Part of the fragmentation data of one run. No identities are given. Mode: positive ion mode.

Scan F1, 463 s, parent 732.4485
79.056; I=4.8
188.082; I=4.1
191.130; I=4.1
241.149; I=6.2
258.145; I=15.4
260.167; I=7.8
261.177; I=3.9
286.177; I=4.8
288.199; I=5.2
370.122; I=6.2
426.179; I=8.6
470.204; I=5.1
508.242; I=6.1
510.285; I=4.1
526.270; I=60.4
527.267; I=17.3
528.262; I=4.9
658.400; I=4.4
676.371; I=30.8
677.364; I=8.7
729.487; I=5.2
732.441; I=100.0

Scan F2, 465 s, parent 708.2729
260.163; I=7.3
299.024; I=8.6
317.041; I=8.9
333.056; I=8.6
334.070; I=5.2
345.723; I=5.3
383.090; I=7.6
401.102; I=6.5
417.125; I=6.9
433.123; I=9.6
435.114; I=6.5
461.071; I=5.2
463.056; I=5.6
597.152; I=6.0
611.184; I=6.2
651.211; I=20.5
653.205; I=11.2
667.237; I=100.0
668.250; I=35.8
669.229; I=52.1
670.227; I=15.5
685.240; I=8.2

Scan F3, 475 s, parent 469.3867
81.064; I=4.9
85.065; I=7.4
102.089; I=7.8
116.047; I=5.3
134.098; I=5.5
148.116; I=5.7
172.114; I=20.4
179.137; I=4.7
287.171; I=9.8
288.183; I=4.9
289.179; I=4.2
311.296; I=35.7
312.297; I=7.8
318.014; I=7.0
328.323; I=16.1
329.323; I=10.0
354.347; I=4.3
368.356; I=100.0
369.361; I=23.4
412.385; I=4.2
466.538; I=4.3
467.496; I=4.7

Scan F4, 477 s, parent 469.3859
85.065; I=14.2
102.098; I=9.0
116.053; I=9.2
128.113; I=7.5
172.114; I=19.7
185.174; I=10.4
278.100; I=8.7
284.159; I=7.2
286.036; I=6.6
287.174; I=33.0
310.318; I=8.4
311.295; I=71.1
312.298; I=20.8
312.884; I=8.1
328.314; I=43.9
329.332; I=9.0
354.345; I=5.8
368.352; I=100.0
369.349; I=25.7
370.360; I=5.8
412.375; I=16.5

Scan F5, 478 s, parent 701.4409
175.098; I=51.0
226.950; I=100.0
230.907; I=53.1
246.150; I=42.9
260.158; I=67.4
313.177; I=71.4
314.894; I=63.3
349.049; I=51.0
372.091; I=42.9
589.327; I=57.2
633.626; I=53.1
689.753; I=55.1
698.574; I=57.2

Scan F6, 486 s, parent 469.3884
102.093; I=8.7
104.968; I=9.0
116.052; I=20.7
172.113; I=47.8
173.120; I=9.6
287.172; I=19.5
288.181; I=6.4
296.101; I=6.1
309.129; I=7.9
311.295; I=48.1
312.301; I=9.0
313.289; I=9.9
328.322; I=21.0
329.330; I=7.6
368.350; I=100.0
369.352; I=43.7
454.438; I=7.9
466.110; I=4.4
466.342; I=10.5
467.359; I=4.4

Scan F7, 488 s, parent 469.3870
102.088; I=15.4
116.060; I=11.7
123.120; I=5.6
151.972; I=5.6
172.116; I=62.8
183.176; I=7.0
249.062; I=7.0
268.311; I=5.0
286.042; I=6.4
287.170; I=17.9
288.170; I=6.4
310.306; I=8.9
311.290; I=47.2
312.291; I=6.1
328.329; I=14.2
368.352; I=100.0
369.354; I=55.9
395.362; I=7.5

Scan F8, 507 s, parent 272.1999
147.070; I=9.6
158.059; I=5.2
159.073; I=16.0
168.080; I=8.0
170.091; I=5.4
172.074; I=23.8
173.080; I=5.2
176.053; I=4.9
184.077; I=15.5
185.079; I=27.1
186.084; I=7.0
187.097; I=4.9
188.075; I=7.2
200.070; I=5.7
230.115; I=6.7
270.183; I=43.2
272.199; I=100.0

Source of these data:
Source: Pseudomonas aeruginosa
Acquired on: microTOF LC
Extract: ethyl acetate/methanol
Genotype: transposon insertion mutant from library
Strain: PA14
Title: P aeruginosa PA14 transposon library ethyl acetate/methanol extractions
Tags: proteomics
MassIVE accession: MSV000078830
